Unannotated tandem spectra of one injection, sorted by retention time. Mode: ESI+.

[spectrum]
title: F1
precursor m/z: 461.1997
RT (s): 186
285.129   32;
299.904   36;
459.183   406;
461.200   999

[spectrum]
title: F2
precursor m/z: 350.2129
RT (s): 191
81.073   72;
84.084   78;
102.094   86;
123.119   201;
126.055   65;
143.098   92;
145.051   599;
159.069   172;
184.134   75;
202.111   999;
216.124   157;
243.151   69;
247.935   66;
260.918   66;
269.923   73;
297.903   61;
300.907   74;
324.225   62

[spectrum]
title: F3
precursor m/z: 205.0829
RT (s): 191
84.961   29;
106.070   45;
131.062   105;
156.978   44;
163.036   167;
164.043   999;
165.047   86;
166.037   24;
172.972   35;
174.988   73;
184.970   57;
200.952   34

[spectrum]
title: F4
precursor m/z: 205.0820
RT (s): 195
84.958   47;
102.973   27;
106.068   68;
131.060   32;
132.068   23;
142.018   34;
149.062   31;
158.067   72;
163.034   211;
164.042   999;
165.046   64;
166.038   24;
174.984   113;
184.975   35;
200.950   38

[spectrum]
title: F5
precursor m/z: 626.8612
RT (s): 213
120.081   267;
233.166   201;
234.169   41;
261.157   87;
335.193   43;
393.974   50;
448.278   62;
477.994   41;
479.989   45;
540.003   42;
542.016   100;
560.020   38;
622.024   44;
623.032   362;
623.964   52;
624.035   999;
624.866   111;
625.036   138

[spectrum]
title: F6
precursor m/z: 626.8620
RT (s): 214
86.098   81;
110.072   37;
120.082   172;
121.084   39;
129.102   66;
233.166   153;
234.167   60;
261.160   122;
448.274   70;
477.002   38;
477.990   42;
541.004   81;
542.010   89;
623.030   463;
624.033   999;
624.858   119;
625.041   100;
625.358   62

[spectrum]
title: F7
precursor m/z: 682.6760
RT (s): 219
86.098   164;
110.072   173;
120.081   999;
121.084   154;
129.102   324;
200.140   105;
207.112   318;
217.095   99;
235.107   311;
263.102   278;
264.112   134;
320.126   138;
332.121   132;
350.137   258;
374.150   148;
616.368   198;
617.393   100;
680.896   152

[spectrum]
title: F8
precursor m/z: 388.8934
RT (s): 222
123.119   45;
178.120   189;
202.108   96;
205.131   999;
206.137   87;
336.921   50;
364.909   50;
368.876   89;
370.883   143;
388.888   47

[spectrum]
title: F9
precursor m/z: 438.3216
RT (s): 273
102.092   73;
123.117   50;
151.145   58;
195.139   128;
202.110   61;
262.920   74;
281.174   43;
298.203   546;
299.204   136;
338.233   999;
339.237   264;
368.895   47;
378.876   48;
396.881   50;
438.321   518

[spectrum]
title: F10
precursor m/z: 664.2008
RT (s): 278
84.082   43;
110.070   105;
129.103   106;
184.075   52;
602.021   46;
616.185   45;
617.150   45;
618.156   374;
619.156   155;
622.021   172;
631.178   108;
632.185   57;
633.178   999;
634.183   494;
635.176   59;
636.189   47;
662.200   56;
664.199   909

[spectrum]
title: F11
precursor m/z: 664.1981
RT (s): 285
155.072   40;
209.112   35;
616.153   34;
617.159   35;
618.154   223;
619.161   92;
622.020   80;
631.181   65;
633.181   999;
634.182   400;
635.191   64;
662.194   103;
664.200   959

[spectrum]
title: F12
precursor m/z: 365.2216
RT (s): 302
195.118   102;
202.110   68;
320.897   47;
365.219   999

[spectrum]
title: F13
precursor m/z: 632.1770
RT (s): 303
518.129   64;
527.149   66;
571.165   69;
573.164   222;
574.160   85;
588.156   57;
603.170   106;
603.674   86;
604.173   84;
630.176   93;
632.173   999

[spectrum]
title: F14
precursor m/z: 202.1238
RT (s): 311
137.060   41;
140.959   141;
150.953   39;
156.976   42;
158.971   321;
168.966   41;
174.986   214;
176.982   999;
177.980   95;
178.979   94;
194.992   478;
195.994   54

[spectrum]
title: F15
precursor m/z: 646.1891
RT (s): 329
558.169   80;
581.241   80;
587.170   130;
588.160   75;
602.165   54;
603.173   63;
615.171   108;
616.170   80;
618.157   64;
619.168   129;
620.171   49;
631.167   75;
643.963   51;
644.012   327;
644.181   67;
646.189   999

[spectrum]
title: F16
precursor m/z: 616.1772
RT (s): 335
498.150   11;
540.005   6;
555.168   22;
556.170   8;
557.164   278;
558.167   111;
559.169   20;
614.181   75;
616.177   999

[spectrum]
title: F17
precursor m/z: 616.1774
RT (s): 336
498.152   14;
543.148   7;
555.168   25;
556.171   8;
557.164   334;
558.168   130;
559.169   23;
614.182   72;
616.178   999

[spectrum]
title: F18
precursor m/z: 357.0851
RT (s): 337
97.967   416;
115.979   396;
133.990   303;
297.900   121;
316.071   140;
323.060   146;
325.078   294;
328.082   130;
329.058   176;
337.074   999;
346.079   208

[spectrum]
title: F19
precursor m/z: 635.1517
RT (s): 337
557.163   117;
558.170   50;
573.162   24;
604.137   20;
614.187   66;
615.183   35;
616.177   999;
617.181   405;
618.181   95;
619.167   21;
628.146   24;
631.134   27;
632.175   81;
633.178   149;
635.150   49

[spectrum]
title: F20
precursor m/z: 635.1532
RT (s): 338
557.163   130;
558.166   66;
604.150   43;
614.179   67;
615.185   32;
616.178   999;
617.179   407;
618.180   91;
631.129   33;
632.174   92;
633.178   88;
635.148   68

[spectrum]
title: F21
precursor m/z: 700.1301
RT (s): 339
604.144   38;
628.143   31;
631.131   32;
632.174   35;
654.128   62;
663.135   69;
663.636   76;
664.132   45;
670.136   80;
672.134   999;
673.139   445;
674.140   99;
675.144   36;
688.147   78;
689.153   30;
690.145   913;
691.146   398;
692.145   96

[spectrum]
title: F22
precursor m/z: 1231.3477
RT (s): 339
498.150   30;
571.180   202;
572.182   55;
597.159   28;
613.173   68;
614.178   37;
615.169   999;
616.174   522;
617.176   130;
618.182   30;
1229.348   72;
1231.347   561

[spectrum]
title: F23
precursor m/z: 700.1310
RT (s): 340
628.149   42;
629.151   30;
631.131   30;
654.125   75;
663.132   90;
663.632   84;
664.131   27;
670.138   72;
671.142   34;
672.135   999;
673.138   441;
674.137   80;
688.150   46;
689.162   27;
690.146   833;
691.147   353;
692.146   97;
693.156   28

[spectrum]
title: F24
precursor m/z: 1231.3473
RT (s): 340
498.150   31;
571.181   182;
572.184   66;
597.157   30;
613.173   71;
614.178   34;
615.170   999;
616.174   490;
617.176   131;
618.178   26;
1229.349   72;
1231.346   524

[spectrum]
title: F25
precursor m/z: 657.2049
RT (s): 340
557.164   107;
558.167   40;
614.182   79;
615.184   26;
616.178   999;
617.180   443;
618.183   77

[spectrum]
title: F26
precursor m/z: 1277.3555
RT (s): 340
498.150   22;
569.180   22;
571.180   201;
572.182   61;
597.155   29;
613.174   63;
614.178   30;
615.170   999;
616.174   468;
617.176   117;
618.183   24;
1229.351   93;
1230.354   77;
1231.346   727;
1232.349   571;
1233.355   226;
1234.354   56

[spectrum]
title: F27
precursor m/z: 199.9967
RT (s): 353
138.949   50;
140.960   164;
156.974   85;
158.971   236;
174.976   198;
176.981   999;
192.985   73;
194.993   313

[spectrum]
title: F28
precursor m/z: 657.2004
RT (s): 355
557.164   112;
558.166   43;
614.181   84;
615.183   28;
616.177   999;
617.180   429;
618.184   74

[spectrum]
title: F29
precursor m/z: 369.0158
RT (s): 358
97.967   312;
111.984   106;
115.978   392;
133.989   147;
194.947   94;
247.931   99;
313.088   99;
318.065   190;
325.075   292;
329.064   424;
337.074   999;
346.079   498

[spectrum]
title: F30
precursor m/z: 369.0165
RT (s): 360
58.961   133;
97.969   223;
115.978   200;
133.987   217;
146.995   98;
323.062   123;
325.076   187;
329.054   105;
331.955   90;
337.074   999;
346.079   411;
348.077   163;
355.958   97

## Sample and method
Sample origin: Mus musculus
Mass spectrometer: impact
Preparation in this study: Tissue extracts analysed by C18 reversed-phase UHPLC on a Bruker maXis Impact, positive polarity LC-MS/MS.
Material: vagina
Method: C18 RP-UHPLC positive maXis Impact
Treatment: GBS colonization
